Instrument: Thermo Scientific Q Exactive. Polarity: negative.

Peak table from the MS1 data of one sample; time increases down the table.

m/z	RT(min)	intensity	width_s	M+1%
348.120	4.52	4.3e4	6	-
221.031	4.52	4.2e4	53	-
74.032	4.52	3.9e4	129	-
181.062	4.55	3.9e5	9	11
366.161	4.55	1.9e5	10	24
835.323	4.55	6.5e4	7	45
197.093	4.55	4.8e4	63	-
200.056	4.55	4.8e4	12	-
137.027	4.55	4.5e4	56	-
263.052	4.55	4.3e4	13	-
490.149	4.55	4.1e4	9	-
120.016	4.57	1.5e5	59	13
96.985	4.57	8.1e4	53	-
130.931	4.57	7.4e4	25	-
222.991	4.57	6.4e4	51	-
77.969	4.57	4.7e4	56	-
144.066	4.57	4.0e4	80	-
95.980	4.59	3.5e5	60	-
96.977	4.59	2.5e5	63	-
78.986	4.59	9.3e4	9	-
217.081	4.59	8.0e4	42	-
137.024	4.59	5.4e4	105	-
154.947	4.62	4.3e5	54	-
219.175	4.62	3.2e5	147	-
99.006	4.62	1.4e5	54	-
156.001	4.62	1.0e5	83	-
173.957	4.62	9.2e4	50	-
300.968	4.62	8.8e4	50	-
80.965	4.62	7.0e4	106	-
146.082	4.62	5.8e4	9	-
100.985	4.62	4.9e4	53	-
78.967	4.62	4.3e4	60	-
232.979	4.64	6.7e4	50	-
276.932	4.69	1.1e5	50	-
95.010	4.69	9.7e4	25	-
156.005	4.72	4.8e4	99	-
155.947	4.72	4.5e4	48	-
196.994	4.76	2.7e5	53	-
156.991	4.76	4.4e4	81	-
235.953	4.79	3.0e5	41	-
94.951	4.79	9.2e4	13	-
298.913	4.81	4.4e4	34	-
124.051	4.84	1.8e5	10	-
159.009	4.86	6.9e4	51	-
147.032	4.86	6.3e4	100	-
236.953	4.86	4.1e4	56	-
134.973	4.91	6.5e4	54	-
157.998	4.94	7.5e4	16	-
109.041	4.96	3.9e5	35	-
205.062	4.96	3.8e5	10	10
176.983	4.96	6.1e4	56	-
220.179	4.96	4.6e4	127	-
86.025	4.99	2.0e5	153	-
118.005	5.01	4.9e4	198	-
133.050	5.03	3.9e4	16	-
136.040	5.06	1.9e5	16	-
94.951	5.06	8.2e4	10	-
166.051	5.08	9.8e4	36	-
247.120	5.08	8.2e4	22	-
193.072	5.08	6.9e4	15	-
209.045	5.11	1.6e5	46	-
158.124	5.11	7.7e4	38	-
221.104	5.13	1.1e5	64	-
224.803	5.13	5.2e4	41	-
180.041	5.13	4.0e4	80	-
105.989	5.16	5.3e4	156	-
110.025	5.18	9.7e4	16	-
74.962	5.18	4.4e4	31	-
115.004	5.18	3.8e4	53	-
146.966	5.21	1.3e5	35	-
335.125	5.23	2.4e5	25	17
305.114	5.23	6.5e4	27	-
283.084	5.23	5.6e4	34	-
121.944	5.23	5.1e4	19	-
119.947	5.26	1.4e5	22	-
286.912	5.26	6.3e4	15	-
210.931	5.28	2.9e5	19	-
250.981	5.28	2.0e5	16	-
312.908	5.28	1.3e5	25	20
147.066	5.28	8.5e4	52	-
157.997	5.28	7.6e4	24	-
209.934	5.28	6.8e4	21	-
184.061	5.28	6.6e4	28	-
136.863	5.28	4.3e4	13	-
252.979	5.31	6.9e4	16	-
242.176	5.31	4.4e4	44	-
293.029	5.31	3.8e4	15	-
223.029	5.33	1.7e5	19	-
327.077	5.33	1.6e5	47	13
225.026	5.33	1.4e5	19	-
371.101	5.33	1.3e5	19	-
169.833	5.33	9.2e4	28	-
329.153	5.35	2.8e5	19	-
167.836	5.35	1.1e5	33	-
206.082	5.35	8.6e4	45	-
207.047	5.35	5.2e4	133	-
234.048	5.35	5.0e4	21	-
227.023	5.35	5.0e4	19	-
373.098	5.35	4.3e4	18	-
190.037	5.38	3.9e4	61	-
173.004	5.43	2.8e5	13	-
329.923	5.43	7.9e4	22	-
111.020	5.43	5.8e4	106	-
137.986	5.43	4.8e4	33	-
150.886	5.43	4.4e4	24	-
171.832	5.43	4.0e4	27	-
128.999	5.45	3.1e5	27	-
276.978	5.45	2.4e5	18	15
203.034	5.45	1.8e5	15	-
98.967	5.45	1.1e5	83	-
135.895	5.45	6.3e4	21	-
275.982	5.45	5.6e4	18	-
97.965	5.45	5.3e4	25	-
205.031	5.45	5.1e4	15	-
210.034	5.45	5.0e4	16	-
160.030	5.45	5.0e4	19	-
152.884	5.45	4.8e4	24	-
212.031	5.45	4.4e4	18	-
240.055	5.45	4.3e4	16	-
132.993	5.45	4.1e4	24	-
323.011	5.45	3.9e4	13	-
330.919	5.48	3.7e5	22	20
130.996	5.48	2.0e5	29	-
136.892	5.48	1.7e5	21	-
108.902	5.48	7.0e4	48	-
136.863	5.48	4.7e4	14	-
337.071	5.48	4.1e4	19	-
158.125	5.50	5.6e4	33	-
110.899	5.50	4.7e4	48	-
118.001	5.53	1.2e5	77	-
146.032	5.53	1.1e5	97	-
116.004	5.55	1.9e5	68	-
144.035	5.55	1.7e5	107	-
174.964	5.55	5.1e4	81	-
170.051	5.60	9.8e4	108	-
171.004	5.68	8.2e4	102	-
169.007	5.71	8.6e4	104	-
157.998	5.71	5.6e4	24	-
158.871	5.78	7.3e4	105	-
172.048	5.83	6.6e4	111	-
222.010	5.86	1.0e5	99	-
276.057	5.86	4.2e4	97	-
226.004	5.96	6.1e4	98	-
157.998	5.96	3.9e4	15	-
224.007	5.98	1.3e5	92	-
303.104	6.03	3.8e4	31	-
301.107	6.06	1.2e5	33	-
335.125	6.08	1.3e5	27	19
371.101	6.08	8.9e4	28	-
248.973	6.10	6.9e4	80	-
236.033	6.13	5.8e4	28	-
333.109	6.15	5.4e4	81	-
252.039	6.18	4.2e4	108	-
278.054	6.23	6.0e4	98	-
106.041	6.30	1.6e5	6	-
225.051	6.37	5.2e4	102	-
136.863	6.40	5.5e4	21	-
168.136	6.45	1.7e5	9	-
173.072	6.54	9.5e4	20	-
203.950	6.57	5.1e4	29	-
227.087	6.59	1.3e5	21	-
136.040	6.59	7.2e4	49	-
925.677	6.59	4.0e4	6	-
108.045	6.61	2.0e5	37	-
169.064	6.61	8.9e4	33	-
121.053	6.61	8.8e4	31	-
218.053	6.64	4.4e4	53	-
203.042	6.66	1.3e5	23	-
360.120	6.66	7.3e4	26	-
151.062	6.66	6.8e4	59	-
345.126	6.66	4.8e4	23	-
834.676	6.66	4.3e4	23	-
205.039	6.66	3.9e4	20	-
168.137	6.68	2.2e5	13	-
121.033	6.68	2.1e5	47	-
170.071	6.68	1.4e5	33	-
106.041	6.68	8.3e4	9	-
237.109	6.68	4.2e4	40	-
309.171	6.68	4.0e4	43	-
167.997	6.71	2.3e5	19	-
183.041	6.71	5.5e4	37	-
659.331	6.71	4.0e4	44	-
236.105	6.76	2.3e5	37	-
221.155	6.76	1.5e5	36	16
117.038	6.76	6.9e4	44	-
120.045	6.76	5.0e4	46	-
158.127	6.76	4.9e4	52	-
92.034	6.78	4.0e5	47	-
74.024	6.78	3.0e5	47	-
242.078	6.78	4.7e4	62	-
161.047	6.78	4.3e4	36	-
219.142	6.80	1.1e5	11	-
182.057	6.83	8.8e4	44	-
89.043	6.85	1.5e5	47	-
213.052	6.85	1.4e5	37	-
323.011	6.85	1.1e5	56	-
189.036	6.85	6.8e4	56	-
220.147	6.85	6.3e4	31	-
220.929	6.85	3.9e4	40	-
173.004	6.87	2.0e5	9	-
223.054	6.87	6.2e4	99	-
135.048	6.87	6.1e4	40	-
676.999	6.87	5.8e4	43	-
223.038	6.87	5.1e4	41	-
375.114	6.87	4.6e4	37	-
228.026	6.87	4.4e4	31	-
147.012	6.87	4.1e4	17	-
242.042	6.90	4.3e4	33	-
220.031	6.95	3.0e5	51	-
167.998	6.95	1.1e5	16	-
211.036	6.95	1.1e5	34	-
218.935	6.95	9.8e4	27	-
328.169	6.97	7.4e4	41	-
235.181	6.97	4.5e4	16	-
219.140	6.99	1.1e5	24	-
89.035	6.99	4.5e4	66	-
179.094	7.02	9.2e4	19	-
165.056	7.04	1.2e5	10	-
217.031	7.04	4.7e4	37	-
179.035	7.06	9.7e4	13	-
295.609	7.06	7.3e4	6	-
391.071	7.09	1.3e5	14	-
135.020	7.09	1.1e5	7	-
296.617	7.09	1.1e5	6	-
167.035	7.09	7.7e4	21	-
108.057	7.09	5.6e4	13	-
393.068	7.09	3.9e4	13	-
149.024	7.11	2.2e5	59	-
137.083	7.11	2.1e5	14	-
215.071	7.11	1.5e5	16	-
91.030	7.11	1.1e5	6	-
327.182	7.11	1.1e5	6	-
217.067	7.11	5.0e4	14	-
241.031	7.14	1.3e5	12	-
311.104	7.14	1.0e5	6	-
251.115	7.14	7.5e4	16	-
243.046	7.14	6.6e4	13	-
312.088	7.14	5.6e4	6	-
243.027	7.14	4.6e4	10	-
164.035	7.14	4.5e4	44	-
252.055	7.16	3.3e5	7	-
127.897	7.16	3.2e5	21	-
206.082	7.16	3.0e5	6	-
192.067	7.16	2.1e5	6	-
172.088	7.16	1.5e5	7	-
514.284	7.16	1.4e5	6	-
216.078	7.16	1.2e5	7	-
254.052	7.16	1.1e5	6	-
327.077	7.16	8.5e4	7	-
136.862	7.16	7.1e4	107	-
160.052	7.16	6.0e4	6	-
233.045	7.16	3.9e4	16	-
134.866	7.18	2.8e5	23	-
136.863	7.18	2.5e5	17	-
224.166	7.18	1.6e5	11	-
188.035	7.18	1.5e5	7	-
595.497	7.18	1.4e5	44	-
147.066	7.18	1.2e5	16	-
875.339	7.18	6.4e4	33	-
271.041	7.18	5.6e4	6	-
692.671	7.21	2.0e5	27	-
597.494	7.21	1.7e5	61	-
598.493	7.21	1.3e5	33	60
328.983	7.21	8.3e4	31	-
732.664	7.21	5.3e4	29	-
945.342	7.21	4.9e4	26	-
589.326	7.21	4.4e4	9	-
514.994	7.23	1.5e5	27	-
569.995	7.23	1.2e5	30	-
178.051	7.23	1.2e5	9	-
660.663	7.23	9.8e4	13	-
678.330	7.23	8.2e4	30	-
567.997	7.23	7.2e4	26	-
194.065	7.23	7.2e4	39	-
782.007	7.23	5.5e4	26	-
620.002	7.23	3.9e4	9	-
623.996	7.26	2.1e5	29	59
622.998	7.26	1.4e5	43	-
594.499	7.26	1.1e5	29	-
621.001	7.26	8.4e4	30	-
928.341	7.26	8.2e4	14	-
804.666	7.26	7.0e4	6	-
571.992	7.26	6.9e4	30	-
944.512	7.26	5.7e4	14	95
235.049	7.26	5.1e4	11	-
249.978	7.26	5.1e4	30	-
978.014	7.26	4.7e4	20	-
250.982	7.26	4.0e4	13	-
352.989	7.28	2.8e5	30	-
944.011	7.28	1.3e5	29	-
405.992	7.28	1.2e5	29	-
464.321	7.28	1.1e5	27	-
785.669	7.28	1.1e5	27	-
568.996	7.28	9.9e4	33	-
946.008	7.28	9.2e4	30	-
786.333	7.28	9.1e4	30	-
326.487	7.30	2.3e5	29	-
553.325	7.30	1.9e5	29	-
543.492	7.30	1.5e5	30	-
732.000	7.30	1.3e5	27	-
642.330	7.30	1.2e5	21	-
838.505	7.30	1.1e5	30	-
677.666	7.30	1.1e5	29	-
692.005	7.30	1.1e5	29	-
801.340	7.30	8.2e4	29	-
840.668	7.30	8.0e4	33	-
925.012	7.30	7.7e4	21	-
728.004	7.30	6.9e4	24	-
600.490	7.30	6.2e4	31	-
979.345	7.30	5.6e4	13	-
980.677	7.30	4.9e4	7	-
276.978	7.30	4.5e4	9	-
593.500	7.30	4.2e4	27	-
425.657	7.33	1.4e5	27	-
691.340	7.33	5.9e4	24	-
217.062	7.33	4.8e4	10	-
382.985	7.33	4.3e4	9	-
596.496	7.35	1.5e5	44	-
412.982	7.35	1.1e5	30	-
518.988	7.35	1.1e5	29	-
141.030	7.35	1.0e5	17	-
143.028	7.35	1.0e5	17	-
70.965	7.35	1.0e5	16	-
698.661	7.35	8.1e4	29	-
87.999	7.35	7.5e4	11	-
195.889	7.35	7.4e4	13	-
72.963	7.35	7.2e4	16	-
693.669	7.35	6.6e4	26	-
731.001	7.35	6.2e4	31	-
286.912	7.35	4.0e4	11	-
438.485	7.38	2.5e5	29	-
552.659	7.38	2.4e5	27	-
519.987	7.38	1.4e5	30	-
872.674	7.38	1.2e5	27	-
514.661	7.38	1.0e5	27	-
927.675	7.38	8.7e4	20	-
196.064	7.38	7.6e4	11	-
675.003	7.38	7.4e4	33	50
606.328	7.38	7.2e4	30	-
661.994	7.38	6.4e4	17	-
623.330	7.38	5.4e4	23	-
247.981	7.38	4.5e4	19	-
406.991	7.40	1.3e5	27	-
190.054	7.40	1.0e5	6	-
411.317	7.40	1.0e5	17	-
196.973	7.40	9.6e4	34	-
443.325	7.40	9.0e4	26	-
945.011	7.40	7.8e4	27	-
358.480	7.40	4.8e4	17	-
445.322	7.42	2.9e5	27	-
516.658	7.42	2.6e5	27	-
697.330	7.42	2.0e5	27	-
518.655	7.42	1.4e5	27	-
544.491	7.42	1.3e5	34	-
604.996	7.42	9.2e4	19	-
479.325	7.42	8.3e4	26	-
486.495	7.42	7.7e4	27	-
980.012	7.42	7.1e4	27	-
870.679	7.42	7.0e4	24	-
764.006	7.42	6.6e4	24	-
978.680	7.42	5.7e4	24	-
929.007	7.42	5.0e4	14	-
408.988	7.45	4.4e5	30	-
445.987	7.45	2.7e5	26	-
428.320	7.45	2.6e5	27	-
385.482	7.45	2.5e5	29	-
434.491	7.45	2.2e5	29	-
481.323	7.45	1.6e5	27	-
480.657	7.45	1.5e5	27	-
542.494	7.45	1.3e5	30	-
462.324	7.45	1.1e5	14	-
408.655	7.45	1.1e5	26	-
658.666	7.45	1.1e5	27	-
640.998	7.45	1.0e5	27	-
386.480	7.45	9.7e4	30	-
927.008	7.45	9.4e4	17	-
357.482	7.45	7.4e4	29	-
572.990	7.45	7.0e4	24	-
768.666	7.45	6.9e4	23	-
546.488	7.45	5.5e4	24	-
229.956	7.45	4.9e4	16	-
331.978	7.45	4.8e4	23	-
835.509	7.45	4.7e4	14	-
819.006	7.45	4.4e4	14	-
890.509	7.45	4.1e4	7	116
838.006	7.47	4.2e5	29	-
497.659	7.47	4.2e5	27	17
436.488	7.47	4.1e5	29	-
302.981	7.47	3.7e5	29	-
496.993	7.47	3.5e5	27	14
836.009	7.47	3.2e5	30	67
517.324	7.47	2.5e5	27	-
840.003	7.47	2.2e5	31	37
487.494	7.47	2.2e5	29	-
426.323	7.47	2.1e5	26	-
513.996	7.47	2.0e5	30	-
838.672	7.47	2.0e5	27	-
380.489	7.47	2.0e5	29	-
359.979	7.47	1.7e5	29	-
479.991	7.47	1.7e5	26	-
